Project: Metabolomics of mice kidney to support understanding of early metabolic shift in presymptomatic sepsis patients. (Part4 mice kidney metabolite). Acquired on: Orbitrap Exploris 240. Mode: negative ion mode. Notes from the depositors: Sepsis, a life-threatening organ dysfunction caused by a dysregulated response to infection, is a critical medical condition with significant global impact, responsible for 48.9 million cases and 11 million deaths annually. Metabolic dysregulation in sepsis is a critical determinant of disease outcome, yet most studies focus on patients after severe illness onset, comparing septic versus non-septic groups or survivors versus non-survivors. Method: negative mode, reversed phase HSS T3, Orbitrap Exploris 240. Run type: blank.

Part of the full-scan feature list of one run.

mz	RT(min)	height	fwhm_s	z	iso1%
231.871	12.65	3.5e4	17	-	-
644.850	12.65	3.3e4	4	-	-
126.905	12.66	3.2e4	9	-	-
369.878	12.66	3.2e4	5	-	-
669.749	12.66	3.0e4	16	-	-
238.858	12.66	3.0e4	3	-	-
89.941	12.66	2.7e4	14	-	-
236.920	12.66	2.6e4	10	-	-
260.902	12.68	4.1e4	122	-	-
433.872	12.68	2.9e4	10	-	-
494.816	12.68	2.8e4	11	-	-
233.890	12.68	2.4e4	5	-	-
319.889	12.69	3.1e4	5	-	-
216.883	12.70	4.8e4	49	-	-
561.866	12.70	3.6e4	7	-	-
728.810	12.70	3.0e4	5	-	-
217.872	12.70	3.0e4	10	-	-
217.859	12.70	2.6e4	7	-	-
738.767	12.71	4.5e4	16	-	-
464.880	12.71	3.2e4	11	-	-
155.897	12.71	2.7e4	5	-	-
219.951	12.72	1.1e5	24	-	-
339.807	12.72	3.5e4	38	-	-
497.814	12.72	2.5e4	8	-	-
136.906	12.72	2.5e4	14	-	-
256.921	12.72	2.4e4	5	-	-
274.960	12.73	3.5e4	13	-	-
678.796	12.73	2.8e4	5	-	-
606.788	12.73	2.7e4	8	-	-
188.888	12.74	3.2e4	7	-	-
266.919	12.74	3.1e4	7	-	-
178.961	12.74	2.9e4	7	-	-
527.808	12.75	3.8e4	19	-	-
193.839	12.75	3.4e4	33	-	-
181.908	12.75	3.0e4	5	-	-
488.777	12.75	2.7e4	6	-	-
425.170	12.76	4.2e4	18	-	-
135.895	12.76	3.6e4	16	-	-
340.203	12.76	3.4e4	15	-	-
115.957	12.76	3.0e4	3	-	-
176.949	12.76	3.0e4	3	-	-
312.836	12.78	1.0e5	3	-	-
215.934	12.78	5.5e4	16	-	-
413.195	12.78	4.8e4	16	-	-
201.859	12.78	3.9e4	5	-	-
384.874	12.78	3.7e4	18	-	-
305.870	12.78	3.2e4	26	-	-
520.911	12.78	2.9e4	11	-	-
171.932	12.78	2.8e4	4	-	-
159.947	12.78	2.7e4	11	-	-
248.922	12.78	2.5e4	5	-	-
369.877	12.79	3.2e4	5	-	-
251.915	12.79	2.9e4	9	-	-
221.843	12.79	2.9e4	7	-	-
507.876	12.80	4.2e4	136	-	-
256.867	12.80	3.9e4	204	-	-
525.772	12.80	3.4e4	9	-	-
172.830	12.80	3.1e4	5	-	-
644.850	12.80	3.1e4	9	-	-
493.819	12.80	2.4e4	4	-	-
500.784	12.81	4.0e4	12	-	-
541.824	12.81	3.0e4	7	-	-
166.994	12.81	2.9e4	7	-	-
186.114	12.81	2.5e4	8	-	-
468.816	12.82	3.6e4	30	-	-
202.929	12.82	3.4e4	14	-	-
464.164	12.82	3.2e4	6	-	-
616.786	12.82	3.2e4	5	-	-
414.851	12.82	3.1e4	5	-	-
611.717	12.82	2.8e4	10	-	-
160.893	12.82	2.8e4	15	-	-
535.807	12.83	2.5e4	5	-	-
464.803	12.84	3.7e4	22	-	-
218.868	12.84	3.4e4	5	-	-
319.890	12.84	3.3e4	7	-	-
641.776	12.84	3.1e4	6	-	-
481.792	12.84	3.1e4	4	-	-
722.793	12.84	2.9e4	11	-	-
367.877	12.84	2.9e4	11	-	-
130.940	12.84	2.8e4	14	-	-
217.873	12.84	2.4e4	4	-	-
191.946	12.85	4.2e4	8	-	-
251.852	12.85	3.2e4	16	-	-
624.706	12.85	3.1e4	7	-	-
206.966	12.85	2.9e4	5	-	-
105.017	12.85	2.6e4	5	-	-
223.902	12.86	1.1e5	13	-	-
195.855	12.86	3.7e4	42	-	-
175.961	12.87	3.9e4	6	-	-
404.954	12.87	2.8e4	5	-	-
239.870	12.87	2.5e4	11	-	-
216.870	12.88	3.3e4	23	-	-
195.811	12.88	3.3e4	7	-	-
553.876	12.88	3.0e4	11	-	-
482.811	12.88	2.9e4	11	-	-
187.889	12.90	3.3e4	9	-	-
418.846	12.90	2.5e4	3	-	-
186.853	12.91	4.7e4	22	-	-
173.876	12.91	3.3e4	19	-	-
250.884	12.91	3.0e4	19	-	-
583.811	12.91	2.9e4	7	-	-
236.920	12.92	2.7e4	7	-	-
480.793	12.92	2.6e4	5	-	-
292.883	12.93	4.3e4	77	-	-
210.867	12.93	3.3e4	17	-	-
493.855	12.93	2.8e4	6	-	-
641.777	12.93	2.8e4	7	-	-
188.888	12.93	2.5e4	5	-	-
312.836	12.94	1.3e5	3	-	-
219.951	12.94	1.1e5	9	-	-
225.799	12.94	9.6e4	3	-	-
199.851	12.94	9.1e4	3	-	-
102.932	12.94	8.5e4	3	-	-
227.796	12.94	6.7e4	3	-	-
489.826	12.94	5.1e4	20	-	-
519.778	12.94	4.2e4	39	-	-
561.865	12.94	4.1e4	13	-	-
657.717	12.94	3.8e4	51	-	-
305.870	12.94	3.6e4	10	-	-
396.877	12.94	3.0e4	9	-	-
148.939	12.94	3.0e4	9	-	-
203.074	12.94	2.9e4	13	-	-
136.905	12.94	2.6e4	9	-	-
236.879	12.94	2.5e4	7	-	-
223.901	12.95	1.0e5	16	-	-
349.867	12.95	5.2e4	39	-	-
346.863	12.95	4.4e4	82	-	-
130.984	12.95	4.1e4	50	-	-
611.718	12.95	3.4e4	23	-	-
579.813	12.95	3.2e4	30	-	-
654.721	12.95	2.9e4	6	-	-
597.790	12.96	3.8e4	19	-	-
257.920	12.96	3.7e4	21	-	-
176.949	12.96	2.9e4	8	-	-
344.864	12.96	2.8e4	9	-	-
256.921	12.96	2.6e4	6	-	-
159.947	12.96	2.6e4	12	-	-
343.894	12.96	2.5e4	8	-	-
557.871	12.97	5.5e4	32	-	-
754.739	12.97	3.1e4	17	-	-
541.823	12.97	2.7e4	9	-	-
206.979	12.97	2.5e4	12	-	-
604.792	12.98	5.4e4	99	-	-
483.792	12.98	3.0e4	5	-	-
349.903	12.98	3.0e4	7	-	-
280.869	12.98	2.6e4	5	-	-
456.132	12.99	5.8e4	9	-	-
266.896	12.99	3.3e4	18	-	-
101.981	12.99	3.3e4	22	-	-
189.940	12.99	3.3e4	16	-	-
162.934	13.01	3.4e4	7	-	-
202.929	13.01	3.2e4	18	-	-
474.192	13.02	5.3e4	15	-	-
350.858	13.02	4.8e4	16	-	-
357.922	13.02	4.1e4	69	-	-
210.916	13.02	3.0e4	17	-	-
517.778	13.02	3.0e4	5	-	-
239.870	13.02	3.0e4	7	-	-
312.172	13.02	3.0e4	6	-	-
184.890	13.02	2.7e4	7	-	-
464.164	13.03	7.6e4	8	-	-
474.780	13.03	3.5e4	34	-	-
404.954	13.03	3.0e4	12	-	-
141.936	13.03	2.9e4	9	-	-
219.951	13.05	1.1e5	4	-	-
454.135	13.05	8.3e4	8	-	-
147.935	13.05	3.0e4	10	-	-
274.960	13.06	3.5e4	20	-	-
463.890	13.06	3.4e4	26	-	-
154.974	13.06	3.2e4	10	-	-
199.887	13.06	2.6e4	11	-	-
144.920	13.06	2.6e4	6	-	-
654.806	13.07	4.6e4	51	-	-
486.786	13.08	4.9e4	70	-	-
738.767	13.08	3.7e4	18	-	-
178.904	13.08	3.5e4	6	-	-
793.690	13.08	3.2e4	25	-	-
155.897	13.08	3.1e4	6	-	-
191.843	13.08	2.4e4	5	-	-
117.000	13.09	3.1e4	12	-	-
187.097	13.09	3.1e4	15	-	-
306.908	13.09	3.0e4	16	-	-
228.897	13.09	2.8e4	4	-	-
498.850	13.09	2.7e4	8	-	-
297.864	13.09	2.5e4	4	-	-
418.846	13.10	3.0e4	15	-	-
178.949	13.10	2.7e4	6	-	-
417.848	13.10	2.5e4	7	-	-
583.810	13.10	2.5e4	4	-	-
318.872	13.10	2.5e4	8	-	-
162.934	13.11	4.3e4	9	-	-
384.874	13.11	3.2e4	4	-	-
262.858	13.11	3.2e4	15	-	-
561.865	13.11	3.1e4	24	-	-
218.867	13.11	3.0e4	10	-	-
135.895	13.11	3.0e4	5	-	-
525.771	13.11	2.7e4	9	-	-
860.677	13.11	2.6e4	5	-	-
219.951	13.13	1.0e5	5	-	-
278.890	13.13	3.9e4	11	-	-
